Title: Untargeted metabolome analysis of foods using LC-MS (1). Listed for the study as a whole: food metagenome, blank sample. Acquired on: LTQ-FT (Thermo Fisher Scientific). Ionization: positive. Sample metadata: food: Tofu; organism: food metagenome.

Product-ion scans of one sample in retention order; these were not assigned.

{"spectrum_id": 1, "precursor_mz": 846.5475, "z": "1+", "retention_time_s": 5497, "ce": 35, "mz_values": [463.244,495.298,506.331,534.446,535.460,537.288,553.343,557.299,564.507,565.415,567.675,569.600,570.733,606.744,632.397,646.392,647.383,654.826,688.520,689.637,706.598,707.437,710.202,711.233,712.664,728.495,729.451,746.565,747.539,755.445,787.136,801.683,810.795,811.890,828.549,829.488], "intensity_values": [510,483,298,688,473,370,1229,545,801,809,890,438,308,1227,609,2269,2905,967,1057,370,2624,1223,311,460,364,1412,2485,9999,2876,447,324,629,2274,1109,4211,3842]}

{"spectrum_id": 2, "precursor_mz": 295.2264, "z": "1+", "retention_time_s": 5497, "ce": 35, "mz_values": [278.211], "intensity_values": [9999]}

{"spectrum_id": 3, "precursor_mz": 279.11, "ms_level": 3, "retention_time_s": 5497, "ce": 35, "mz_values": [94.904,108.915,111.102,120.940,122.349,123.096,133.078,137.163,141.011,144.809,147.069,150.445,151.233,153.018,154.922,159.252,165.018,168.590,169.251,176.801,179.100,182.980,187.101,194.054,197.226,203.193,208.277,209.178,215.283,219.387,221.146,223.109,235.461,237.296,243.154,261.249], "intensity_values": [384,576,1050,1443,1056,497,260,1192,417,392,890,269,731,425,3259,323,607,445,1981,316,553,1756,346,361,325,3022,530,399,901,493,6069,929,343,4597,4968,9999]}

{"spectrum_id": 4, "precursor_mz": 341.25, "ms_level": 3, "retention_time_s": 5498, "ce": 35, "mz_values": [119.217,120.913,133.043,134.933,145.019,148.984,151.336,159.182,162.999,164.751,173.001,177.473,181.173,187.068,191.365,214.999,223.176,226.951,231.043,233.242,235.250,247.343,251.304,255.065,283.390,291.236,300.117,303.232,305.311,323.191], "intensity_values": [492,2602,1351,908,335,312,989,819,460,660,1722,612,291,1310,657,347,479,312,386,7499,576,2851,9999,1168,487,425,1836,523,848,8974]}

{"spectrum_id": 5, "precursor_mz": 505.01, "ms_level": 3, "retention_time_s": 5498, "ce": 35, "mz_values": [173.049,173.710,185.193,215.250,223.223,228.041,244.997,263.059,265.057,310.035,352.572,369.130,381.151,383.200,399.076,401.128,445.165,468.405,486.187,487.233], "intensity_values": [995,1616,220,856,1304,723,2220,2678,941,871,988,1016,3012,7035,7616,2003,592,817,329,9999]}

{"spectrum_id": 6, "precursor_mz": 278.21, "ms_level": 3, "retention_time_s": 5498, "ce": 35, "mz_values": [93.935,106.717,121.053,121.949,125.200,132.997,135.078,136.039,138.014,147.984,149.149,150.107,160.156,161.045,163.282,164.070,172.226,172.923,174.280,174.982,176.130,176.918,178.164,180.129,190.014,193.893,195.070,196.038,208.291,214.178,221.114,222.242,232.230,236.164,242.305,260.188], "intensity_values": [915,824,1383,1317,976,1640,5673,3801,1011,2058,2800,1038,1463,1589,1065,3012,1572,732,920,2156,1299,1146,1811,925,1853,737,1235,2656,3562,2551,1788,1954,5883,2228,9999,9272]}

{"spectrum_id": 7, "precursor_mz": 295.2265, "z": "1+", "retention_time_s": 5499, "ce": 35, "mz_values": [153.143,197.074,221.147,233.263,237.160,239.218,255.154,261.308,279.271], "intensity_values": [204,834,332,276,1015,986,325,522,9999]}

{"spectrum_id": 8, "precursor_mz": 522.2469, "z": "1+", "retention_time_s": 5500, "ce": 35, "mz_values": [293.246,338.382,385.234,452.200,473.216,503.169,504.478,505.149], "intensity_values": [550,209,242,393,221,426,1791,9999]}

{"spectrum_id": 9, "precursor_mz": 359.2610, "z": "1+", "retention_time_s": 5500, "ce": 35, "mz_values": [251.273,265.280,315.382,323.337,341.264,342.040], "intensity_values": [3269,1820,222,318,9999,387]}

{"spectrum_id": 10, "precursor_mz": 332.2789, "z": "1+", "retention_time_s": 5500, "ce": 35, "mz_values": [115.047,126.970,137.043,151.867,157.015,163.120,176.898,222.856,225.120,226.940,229.863,242.837,250.181,253.074,254.079,255.193,260.991,269.272,283.282,286.112,290.258,291.072,297.112,300.928,313.705,314.383,315.078], "intensity_values": [964,906,541,1961,1921,1960,1211,299,1170,1866,724,3210,1273,911,972,1333,5751,2217,3430,1454,2116,2387,8417,3562,4653,9999,7050]}

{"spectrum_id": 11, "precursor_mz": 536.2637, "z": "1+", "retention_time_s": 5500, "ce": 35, "mz_values": [385.109,399.329,487.527,499.526,505.203,517.351,518.384], "intensity_values": [892,453,214,219,9999,233,352]}

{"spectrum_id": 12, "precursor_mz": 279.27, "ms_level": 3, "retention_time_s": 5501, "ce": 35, "mz_values": [94.945,96.957,99.038,108.984,113.172,121.065,123.028,135.161,137.059,139.059,141.145,145.131,147.073,151.240,155.078,161.247,163.103,165.119,169.063,173.110,182.571,183.225,187.209,191.087,195.276,203.208,207.292,209.083,219.228,221.224,223.136,233.469,237.174,243.261,251.292,261.250], "intensity_values": [1759,843,391,2031,472,599,1445,2220,1478,1226,633,1008,1401,750,1816,879,426,592,3523,1544,433,3244,638,410,403,2302,655,424,472,8847,578,411,4804,5878,479,9999]}

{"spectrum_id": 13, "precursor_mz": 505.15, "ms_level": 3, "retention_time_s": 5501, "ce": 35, "mz_values": [167.078,169.085,185.112,215.031,223.317,233.275,245.026,263.185,265.296,266.211,269.641,284.126,304.214,362.241,362.845,369.503,381.198,383.188,399.027,476.530,487.209], "intensity_values": [818,756,1010,1147,1515,362,8022,4209,3408,1211,1594,392,300,370,240,475,1514,8822,3618,270,9999]}

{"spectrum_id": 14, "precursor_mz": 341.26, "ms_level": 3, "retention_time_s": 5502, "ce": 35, "mz_values": [109.176,121.206,122.961,133.182,135.268,147.035,149.054,155.049,157.046,158.986,165.128,169.238,173.023,186.986,201.079,233.138,235.258,243.242,245.358,247.321,251.299,267.192,295.435,323.193,324.495], "intensity_values": [721,380,405,303,2336,729,1179,1105,1177,696,827,348,3418,3606,671,6161,1545,591,209,1758,9999,724,407,6445,665]}

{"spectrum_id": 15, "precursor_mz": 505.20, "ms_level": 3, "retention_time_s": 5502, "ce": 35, "mz_values": [245.171,262.329,284.751], "intensity_values": [9999,7045,4538]}

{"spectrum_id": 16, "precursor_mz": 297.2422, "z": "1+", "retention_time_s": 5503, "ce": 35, "mz_values": [139.006,196.961,221.032,237.188,239.225,243.129,253.027,261.195,279.169], "intensity_values": [221,702,294,505,779,222,209,552,9999]}

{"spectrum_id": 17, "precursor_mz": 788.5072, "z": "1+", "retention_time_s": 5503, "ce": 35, "mz_values": [282.754,450.545,472.970,505.365,531.001,531.603,546.599,603.570,611.456,616.219,629.660,630.555,647.593,654.481,659.710,672.384,696.061,726.261,727.364,734.518,752.419,769.780,770.395,771.586], "intensity_values": [495,248,222,223,340,444,257,572,757,203,1983,771,236,1670,403,2014,426,216,434,343,4455,4196,9999,316]}

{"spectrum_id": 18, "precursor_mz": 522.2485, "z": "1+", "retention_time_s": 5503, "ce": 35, "mz_values": [385.268,399.020,486.509,503.430,504.563,505.225], "intensity_values": [290,243,260,998,1683,9999]}

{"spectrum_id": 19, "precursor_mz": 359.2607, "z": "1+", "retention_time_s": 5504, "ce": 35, "mz_values": [251.255,265.214,315.122,341.337], "intensity_values": [2267,1195,476,9999]}

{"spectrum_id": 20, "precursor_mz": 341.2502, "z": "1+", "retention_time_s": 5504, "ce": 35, "mz_values": [122.915,136.993,152.960,165.140,178.944,190.934,249.097,281.158,301.219,305.250,306.953,325.229,325.994], "intensity_values": [507,595,313,462,626,210,1083,333,1424,230,316,9999,206]}

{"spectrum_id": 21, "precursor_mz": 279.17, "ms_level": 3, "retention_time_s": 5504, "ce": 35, "mz_values": [82.863,84.952,95.173,96.971,109.004,113.213,121.072,123.094,131.193,135.218,137.123,140.986,146.937,152.956,155.033,163.251,165.223,168.912,176.940,178.919,182.919,185.479,186.992,193.249,197.290,203.300,209.092,219.346,221.097,222.990,235.186,237.178,243.130,261.248], "intensity_values": [271,218,328,901,1028,443,332,356,390,297,357,323,1918,391,684,206,999,1805,626,275,2275,773,1210,671,665,1960,482,259,4609,1555,423,3029,3708,9999]}

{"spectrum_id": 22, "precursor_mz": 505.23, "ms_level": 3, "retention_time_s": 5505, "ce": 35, "mz_values": [166.878,185.140,215.218,223.223,229.158,245.045,262.973,265.020,333.520,362.576,369.073,381.256,383.350,399.019,486.740,487.424], "intensity_values": [567,1016,1892,515,774,4152,5585,2235,516,582,1178,2302,9999,4821,3701,2203]}

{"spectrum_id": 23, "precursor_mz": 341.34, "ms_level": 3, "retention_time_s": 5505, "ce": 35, "mz_values": [108.984,120.769,124.456,133.305,135.152,149.035,157.020,159.190,173.088,177.185,205.151,231.231,233.012,235.225,247.371,251.334,280.808,285.332,323.360], "intensity_values": [3003,2373,720,1060,2203,3049,751,3767,2250,2059,1059,2849,8759,1345,3708,3750,1276,3845,9999]}

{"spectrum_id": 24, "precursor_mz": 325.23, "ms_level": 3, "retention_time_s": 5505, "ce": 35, "mz_values": [108.854,121.057,130.710,150.984,152.092,156.910,159.286,195.014,203.201,207.125,213.041,247.300,249.224,251.154,271.245,289.478,296.943,307.365], "intensity_values": [208,319,480,503,295,294,618,459,289,667,384,3025,626,404,940,339,271,9999]}

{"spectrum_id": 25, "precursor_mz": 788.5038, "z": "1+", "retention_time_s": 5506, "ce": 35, "mz_values": [347.310,434.149,552.436,581.374,603.567,611.221,613.580,629.445,630.278,646.622,647.502,654.438,669.557,671.389,672.161,734.671,752.027,752.695,770.450,771.471], "intensity_values": [248,340,226,338,326,285,303,1377,790,382,457,2715,278,441,1279,234,2247,1283,9999,1000]}

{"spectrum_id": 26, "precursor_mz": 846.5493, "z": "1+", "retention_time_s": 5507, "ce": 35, "mz_values": [266.222,434.215,449.140,452.100,606.505,642.434,646.389,663.312,674.229,678.627,706.344,728.357,732.574,738.906,746.403,747.018,752.573,760.564,762.923,769.412,785.466,786.292,792.470,797.934,810.695,828.065,828.718], "intensity_values": [327,431,224,467,1378,235,3349,398,337,225,2337,1867,337,716,9999,305,285,238,210,315,225,564,377,201,852,2070,6679]}

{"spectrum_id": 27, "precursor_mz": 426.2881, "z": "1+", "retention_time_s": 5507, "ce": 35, "mz_values": [133.067,134.996,139.013,150.955,209.075,219.004,221.258,226.143,232.984,243.189,245.181,252.148,254.243,257.169,259.716,270.227,271.184,281.124,283.102,284.353,295.331,304.021,326.665,332.262,353.825,357.239,362.133,379.327,390.933,395.287,397.852,398.782,408.172,409.221], "intensity_values": [336,810,936,297,460,463,423,274,664,446,1265,694,454,210,580,245,346,767,302,315,1052,580,293,493,652,234,503,219,2966,863,446,410,9999,626]}

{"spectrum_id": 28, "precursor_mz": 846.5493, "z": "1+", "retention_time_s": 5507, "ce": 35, "mz_values": [264.984,373.366,383.758,415.077,461.204,519.844,552.101,643.586,646.292,672.384,690.335,690.953,708.297,727.427,729.526,730.463,743.080,747.561,748.560,789.535,792.964,794.205,802.219,811.481,812.521,830.502,831.361], "intensity_values": [355,247,392,238,212,309,294,278,301,617,4631,652,355,293,573,2137,287,545,477,204,233,735,250,217,4814,9999,3701]}

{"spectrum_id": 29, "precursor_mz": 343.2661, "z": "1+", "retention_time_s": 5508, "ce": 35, "mz_values": [122.938,175.043,184.997,249.235,301.270,322.116,325.253], "intensity_values": [220,438,212,704,496,221,9999]}

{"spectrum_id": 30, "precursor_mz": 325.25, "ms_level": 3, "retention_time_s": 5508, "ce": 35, "mz_values": [129.157,137.079,143.034,151.246,154.728,162.925,171.223,183.214,185.099,197.141,209.054,219.409,247.220,255.007,279.051,282.482,283.434,289.248,307.322], "intensity_values": [284,422,544,348,617,1196,269,200,856,457,617,437,1312,399,367,491,211,467,9999]}

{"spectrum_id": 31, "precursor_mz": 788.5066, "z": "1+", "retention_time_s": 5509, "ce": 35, "mz_values": [279.211,330.997,383.260,506.061,531.559,602.882,603.592,611.483,629.323,630.022,647.452,652.170,654.551,672.338,733.758,734.720,751.804,752.462,770.329,771.136,771.814], "intensity_values": [425,235,262,456,259,308,229,276,1385,644,234,353,4101,1600,315,260,1044,3000,9999,670,500]}

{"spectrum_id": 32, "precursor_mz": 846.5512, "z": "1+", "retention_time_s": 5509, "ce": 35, "mz_values": [281.157,450.361,452.982,499.450,519.378,535.120,566.311,606.579,632.496,646.390,668.764,674.368,681.554,688.420,706.201,706.803,710.666,728.602,732.434,743.890,746.514,770.482,779.370,792.643,810.527,811.145,828.412], "intensity_values": [480,589,890,262,236,236,331,774,863,5097,215,370,387,718,550,1146,210,1720,759,265,9999,265,402,610,2033,531,7485]}

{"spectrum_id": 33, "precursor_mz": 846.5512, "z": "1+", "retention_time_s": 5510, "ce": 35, "mz_values": [311.267,373.336,417.220,454.337,487.023,537.338,568.997,593.284,646.458,647.633,672.531,690.466,701.534,706.697,708.412,711.403,719.573,727.198,729.497,730.361,731.005,742.967,747.163,747.774,748.489,751.761,761.771,764.945,789.363,794.715,811.517,812.497,813.160,829.674,830.454,831.333], "intensity_values": [222,228,225,337,241,486,351,525,316,649,425,4045,522,262,336,214,539,292,1272,2898,644,773,671,895,1633,221,282,442,756,503,489,4831,261,1864,9999,5180]}

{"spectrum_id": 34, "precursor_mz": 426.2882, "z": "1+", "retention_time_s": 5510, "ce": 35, "mz_values": [127.042,132.879,135.110,173.020,213.029,223.025,230.173,242.178,244.047,254.076,273.190,280.122,281.167,287.234,300.171,306.323,308.120,315.231,321.177,322.037,335.983,339.831,342.026,354.280,356.135,357.376,372.166,373.243,374.381,379.340,385.419,386.890,391.281,398.242,408.197,409.262], "intensity_values": [289,310,413,884,531,2573,623,626,304,550,500,834,1036,435,731,631,1800,420,337,834,304,986,435,1882,1118,757,1943,435,325,707,875,719,379,1627,9999,2863]}

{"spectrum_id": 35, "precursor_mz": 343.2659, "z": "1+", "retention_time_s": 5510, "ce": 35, "mz_values": [109.075,140.906,148.952,151.073,175.059,197.137,213.077,249.124,307.298,311.221,325.328], "intensity_values": [433,216,304,384,405,249,263,473,521,204,9999]}

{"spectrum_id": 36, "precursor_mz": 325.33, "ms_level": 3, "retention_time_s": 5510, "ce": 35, "mz_values": [120.948,137.131,142.964,156.976,160.898,167.070,184.873,193.132,199.185,209.202,214.805,245.129,247.227,249.241,251.521,267.418,297.221,307.284,308.452], "intensity_values": [738,601,415,224,200,254,1933,275,200,512,271,508,2146,1322,350,410,523,9999,736]}

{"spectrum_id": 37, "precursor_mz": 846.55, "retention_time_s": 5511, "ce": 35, "mz_values": [537.517,600.171,606.411,627.704,646.110,646.713,704.532,706.346,746.382,792.631,810.661,828.554], "intensity_values": [1518,1543,1826,660,1416,796,1163,383,9999,591,2243,5585]}

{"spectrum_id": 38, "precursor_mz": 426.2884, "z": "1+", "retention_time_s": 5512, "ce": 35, "mz_values": [138.949,194.078,207.104,212.986,249.106,251.172,263.192,266.153,277.222,280.967,284.147,293.334,307.899,314.261,317.210,319.068,325.046,332.661,339.258,355.917,357.299,365.111,372.372,380.375,385.208,390.447,391.054,395.117,405.843,408.262,409.235,411.911], "intensity_values": [935,1653,281,597,891,745,2600,539,345,1723,282,547,492,314,805,1391,280,374,951,1891,1738,598,930,467,443,606,2248,1268,258,9999,2135,421]}

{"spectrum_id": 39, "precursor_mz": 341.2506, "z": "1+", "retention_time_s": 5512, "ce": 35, "mz_values": [117.070,120.991,135.101,143.041,172.952,210.819,295.207,305.141,313.332,323.277], "intensity_values": [247,238,250,318,649,496,419,513,256,9999]}

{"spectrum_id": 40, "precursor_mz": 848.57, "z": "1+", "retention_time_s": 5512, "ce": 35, "mz_values": [248.820,255.233,276.138,397.327,459.400,509.337,566.243,588.357,595.178,620.523,629.306,637.327,647.474,648.155,672.564,681.712,683.351,690.464,706.266,708.519,712.594,719.445,727.417,729.492,730.629,747.393,748.507,789.623,794.065,794.705,811.271,812.592,829.692,830.601,831.282], "intensity_values": [301,230,449,1045,229,260,242,607,311,501,220,216,468,518,527,336,305,5952,412,242,827,768,1968,750,4470,1794,1184,398,415,3037,415,2898,1011,9999,5956]}
